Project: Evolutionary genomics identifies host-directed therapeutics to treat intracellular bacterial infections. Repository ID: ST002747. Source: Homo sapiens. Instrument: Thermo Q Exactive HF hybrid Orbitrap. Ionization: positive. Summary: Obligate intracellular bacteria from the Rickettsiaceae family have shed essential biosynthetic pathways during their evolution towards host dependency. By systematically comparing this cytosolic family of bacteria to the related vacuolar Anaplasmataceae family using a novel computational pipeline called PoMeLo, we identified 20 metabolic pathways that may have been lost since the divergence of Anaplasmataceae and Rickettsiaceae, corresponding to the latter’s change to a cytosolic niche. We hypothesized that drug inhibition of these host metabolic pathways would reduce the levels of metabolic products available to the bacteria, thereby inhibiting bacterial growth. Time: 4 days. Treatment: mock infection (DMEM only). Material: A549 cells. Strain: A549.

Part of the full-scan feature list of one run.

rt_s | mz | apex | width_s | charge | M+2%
619 | 1408.0193 | 9.9e5 | 6 | - | -
619 | 578.5221 | 9.6e5 | 7 | - | -
619 | 1006.8793 | 9.8e6 | 6 | 1 | -
619 | 852.7474 | 1.4e6 | 3 | 1 | -
619 | 237.4465 | 7.6e5 | 8 | - | -
619 | 953.8320 | 7.5e5 | 6 | - | -
619 | 1018.8798 | 7.6e6 | 6 | 1 | -
619 | 910.7854 | 7.3e6 | 15 | - | -
619 | 954.7572 | 2.8e6 | 7 | - | -
619 | 230.6990 | 1.6e6 | 6 | - | -
619 | 989.8284 | 1.5e6 | 7 | 1 | -
619 | 230.9426 | 1.0e6 | 6 | - | -
619 | 230.9497 | 1.0e6 | 7 | - | -
620 | 1032.8948 | 7.1e6 | 6 | 1 | -
620 | 978.8474 | 2.7e6 | 7 | 1 | -
620 | 964.8230 | 2.4e6 | 7 | - | -
620 | 1004.8639 | 1.8e6 | 7 | 1 | -
620 | 779.7313 | 1.5e6 | 7 | 1 | -
620 | 237.2030 | 1.2e6 | 7 | 2 | -
620 | 237.1955 | 1.1e6 | 8 | 2 | -
620 | 237.4534 | 8.2e5 | 8 | - | -
620 | 603.5347 | 2.7e6 | 9 | 1 | -
620 | 1482.0307 | 1.8e6 | 6 | - | -
620 | 1433.0285 | 1.7e6 | 6 | 1 | -
620 | 1052.8517 | 1.3e6 | 7 | - | -
620 | 1351.3723 | 7.5e5 | 3 | - | -
621 | 878.7608 | 6.2e6 | 8 | 1 | -
621 | 969.7310 | 1.2e6 | 5 | 1 | -
621 | 1352.3734 | 1.1e6 | 4 | 1 | -
621 | 953.7573 | 4.4e6 | 8 | - | -
621 | 1458.0417 | 4.3e6 | 8 | 1 | -
622 | 804.7439 | 2.7e6 | 13 | 1 | -
622 | 1044.8955 | 9.9e5 | 8 | 1 | 45
622 | 956.8066 | 7.5e6 | 5 | 1 | 26
622 | 963.8176 | 2.9e6 | 18 | - | -
622 | 931.7946 | 2.7e6 | 6 | - | -
622 | 983.8257 | 1.1e6 | 4 | - | -
622 | 1058.9104 | 1.1e6 | 11 | - | -
622 | 327.0078 | 1.0e6 | 26 | - | -
623 | 1480.0198 | 3.6e6 | 9 | 1 | -
623 | 301.7913 | 2.9e6 | 7 | - | -
623 | 839.7096 | 1.7e6 | 9 | 1 | -
623 | 1483.0336 | 8.3e5 | 7 | - | -
623 | 904.7773 | 2.6e6 | 10 | 1 | -
623 | 488.4057 | 1.0e6 | 26 | - | -
624 | 930.7919 | 3.6e6 | 5 | - | -
624 | 418.2797 | 7.2e5 | 14 | - | -
624 | 955.8512 | 2.4e6 | 11 | - | -
625 | 1501.0837 | 2.6e6 | 8 | 1 | 43
625 | 936.8005 | 7.9e6 | 15 | - | -
625 | 878.7261 | 4.5e6 | 8 | - | -
625 | 224.6990 | 1.5e6 | 10 | 2 | -
625 | 224.6920 | 1.5e6 | 12 | - | -
625 | 224.9429 | 1.1e6 | 11 | - | -
625 | 224.9496 | 1.1e6 | 10 | - | -
626 | 954.8460 | 3.4e6 | 10 | - | -
626 | 865.7259 | 2.5e6 | 7 | 1 | -
626 | 1464.0707 | 1.3e6 | 4 | - | -
626 | 938.8569 | 1.2e6 | 5 | 1 | -
626 | 868.7762 | 7.7e5 | 5 | 1 | -
627 | 919.7155 | 1.4e6 | 8 | 1 | 34
627 | 1028.8515 | 1.1e6 | 10 | - | -
627 | 988.8321 | 8.9e5 | 6 | - | -
627 | 1059.9144 | 7.8e5 | 9 | - | -
627 | 903.7417 | 9.8e6 | 6 | 1 | 21
627 | 1008.8947 | 6.4e6 | 8 | 1 | 24
627 | 937.8037 | 4.7e6 | 16 | - | -
627 | 859.7159 | 2.0e6 | 4 | 1 | -
627 | 965.8753 | 2.0e6 | 7 | - | -
627 | 742.6504 | 1.8e6 | 4 | 1 | -
627 | 941.8324 | 1.2e6 | 8 | - | -
627 | 945.7303 | 1.1e6 | 4 | 1 | -
627 | 509.4930 | 1.1e6 | 5 | - | -
627 | 979.7727 | 9.1e5 | 8 | 1 | -
627 | 929.7569 | 6.4e6 | 6 | 1 | 17
627 | 994.8800 | 6.2e6 | 10 | 1 | -
627 | 891.7414 | 1.7e6 | 6 | 1 | -
627 | 828.7462 | 1.6e6 | 4 | - | -
627 | 231.2030 | 8.7e5 | 7 | - | -
628 | 1000.8324 | 7.5e6 | 8 | 1 | -
628 | 885.7312 | 4.7e6 | 5 | 1 | 26
628 | 991.8899 | 9.0e5 | 4 | - | -
628 | 478.3890 | 8.0e5 | 21 | - | -
628 | 964.8701 | 3.4e6 | 6 | - | -
628 | 962.8160 | 3.3e6 | 17 | - | -
628 | 982.8216 | 3.2e6 | 5 | 1 | 33
628 | 535.5088 | 3.2e6 | 6 | 1 | -
628 | 956.7726 | 1.3e6 | 2 | - | -
628 | 391.2843 | 1.2e6 | 7 | - | -
628 | 912.7501 | 1.1e6 | 7 | - | -
628 | 609.5245 | 1.0e6 | 7 | - | -
628 | 538.5388 | 8.4e5 | 9 | - | -
628 | 895.7920 | 8.2e5 | 5 | - | -
628 | 858.8330 | 7.3e5 | 3 | - | -
629 | 828.7898 | 3.7e6 | 6 | - | -
629 | 716.6343 | 1.6e6 | 4 | 1 | -
629 | 231.1962 | 1.0e6 | 9 | - | -
629 | 1237.1560 | 8.8e5 | 2 | - | -
629 | 997.8933 | 8.4e5 | 5 | - | -
629 | 548.5040 | 2.0e6 | 8 | - | -
629 | 990.8860 | 9.4e5 | 7 | - | -
629 | 802.6968 | 7.4e5 | 3 | - | -
630 | 899.8740 | 6.6e6 | 5 | 1 | 19
630 | 369.3516 | 6.3e6 | 5 | 1 | -
630 | 913.8909 | 5.3e6 | 5 | 1 | 22
630 | 866.8171 | 4.4e6 | 5 | - | -
630 | 881.8313 | 2.0e6 | 6 | - | -
630 | 1263.1710 | 1.9e6 | 4 | 1 | -
630 | 1022.9012 | 1.2e6 | 4 | - | -
630 | 561.5239 | 9.6e5 | 6 | - | -
630 | 482.4051 | 9.1e5 | 9 | - | -
630 | 844.6876 | 7.9e5 | 5 | - | -
630 | 879.8180 | 4.3e6 | 6 | - | -
630 | 1020.8963 | 2.9e6 | 21 | - | -
630 | 909.8031 | 1.8e6 | 10 | - | -
630 | 850.1781 | 1.5e6 | 3 | - | -
630 | 349.2049 | 1.1e6 | 13 | - | -
630 | 1489.0823 | 1.1e6 | 4 | - | -
631 | 827.7100 | 9.5e6 | 6 | 1 | 20
631 | 880.8277 | 4.2e6 | 5 | - | -
631 | 867.8211 | 3.6e6 | 5 | - | -
631 | 956.8062 | 3.4e6 | 5 | 1 | -
631 | 228.1050 | 1.6e6 | 12 | - | -
631 | 570.5472 | 1.5e6 | 5 | - | -
631 | 843.6839 | 1.5e6 | 4 | - | -
631 | 885.8601 | 1.3e6 | 4 | - | -
631 | 857.8283 | 1.2e6 | 4 | - | -
631 | 329.0051 | 1.0e6 | 9 | - | -
631 | 792.7460 | 9.9e5 | 4 | - | -
632 | 523.4720 | 5.5e6 | 6 | - | -
632 | 855.7267 | 3.3e6 | 5 | - | -
632 | 831.7620 | 1.7e6 | 3 | - | -
632 | 822.3328 | 1.3e6 | 6 | 3 | -
632 | 579.5260 | 1.2e6 | 8 | - | -
632 | 229.7086 | 1.1e6 | 9 | - | -
632 | 865.7964 | 2.6e6 | 5 | - | -
632 | 870.7042 | 1.5e6 | 7 | - | -
632 | 799.7480 | 1.4e6 | 5 | - | -
632 | 242.1209 | 1.4e6 | 3 | - | -
632 | 304.1753 | 9.6e5 | 7 | - | -
633 | 300.1445 | 2.1e6 | 10 | - | -
633 | 849.8956 | 1.4e6 | 3 | 3 | -
633 | 823.1925 | 1.2e6 | 5 | - | -
633 | 918.7937 | 1.2e6 | 7 | - | -
633 | 838.7751 | 8.6e5 | 6 | - | -
633 | 854.7243 | 1.0e7 | 10 | - | -
633 | 301.7967 | 5.0e6 | 3 | - | -
633 | 891.8101 | 4.8e6 | 8 | - | -
633 | 551.5033 | 3.6e6 | 9 | 1 | -
633 | 604.5384 | 3.2e6 | 9 | - | -
633 | 849.6969 | 2.7e6 | 8 | - | -
633 | 848.3436 | 2.4e6 | 6 | - | -
633 | 524.4761 | 2.3e6 | 6 | - | -
633 | 849.3320 | 1.7e6 | 5 | - | -
633 | 959.8285 | 1.3e6 | 5 | - | -
633 | 874.3255 | 1.2e6 | 4 | - | -
634 | 878.8056 | 9.4e6 | 12 | - | -
634 | 935.8754 | 4.2e6 | 8 | - | -
634 | 392.2278 | 3.9e6 | 187 | - | -
634 | 341.2435 | 1.3e6 | 4 | - | -
634 | 577.5190 | 9.6e6 | 10 | 1 | -
634 | 913.8049 | 9.6e6 | 15 | - | -
634 | 869.6988 | 2.6e6 | 9 | - | -
634 | 981.7895 | 1.4e6 | 4 | - | -
635 | 905.8354 | 9.0e6 | 9 | - | -
635 | 849.2235 | 2.4e6 | 5 | - | -
635 | 874.9150 | 2.1e6 | 10 | - | -
635 | 1046.9115 | 1.5e6 | 12 | - | -
635 | 1052.8660 | 1.1e6 | 5 | - | -
635 | 258.0976 | 1.1e6 | 7 | - | -
635 | 482.4053 | 9.4e5 | 4 | - | -
635 | 348.2016 | 4.8e6 | 14 | - | -
635 | 848.6936 | 4.6e6 | 8 | - | -
635 | 917.8298 | 3.7e6 | 9 | - | -
635 | 961.8904 | 3.0e6 | 11 | - | -
635 | 875.2621 | 2.1e6 | 6 | - | -
635 | 1026.8443 | 2.1e6 | 25 | 1 | -
636 | 875.7087 | 2.6e6 | 6 | - | -
636 | 301.7913 | 6.4e6 | 6 | - | -
636 | 603.5346 | 6.3e6 | 11 | - | -
636 | 873.2963 | 2.3e6 | 5 | - | -
637 | 938.8158 | 7.5e6 | 15 | - | -
637 | 957.8676 | 3.6e6 | 16 | - | -
637 | 830.7587 | 3.4e6 | 8 | 1 | -
637 | 881.7456 | 3.2e6 | 6 | - | -
637 | 1047.9138 | 1.1e6 | 13 | - | -
637 | 1079.9444 | 9.2e5 | 3 | - | -
637 | 236.2123 | 8.4e5 | 3 | - | -
637 | 236.2181 | 8.0e5 | 6 | - | -
637 | 874.3368 | 1.7e6 | 5 | - | -
638 | 1426.3894 | 1.0e6 | 2 | - | -
638 | 624.6402 | 9.3e5 | 16 | - | -
638 | 313.1433 | 9.2e5 | 4 | - | -
638 | 982.8232 | 3.6e6 | 5 | 1 | -
638 | 895.7143 | 2.6e6 | 12 | - | -
639 | 1053.9299 | 1.2e6 | 5 | - | -
639 | 921.8117 | 1.0e6 | 11 | - | -
639 | 1477.0833 | 2.1e6 | 7 | - | -
639 | 900.3030 | 1.2e6 | 3 | - | -
639 | 952.8739 | 9.6e5 | 4 | 1 | -
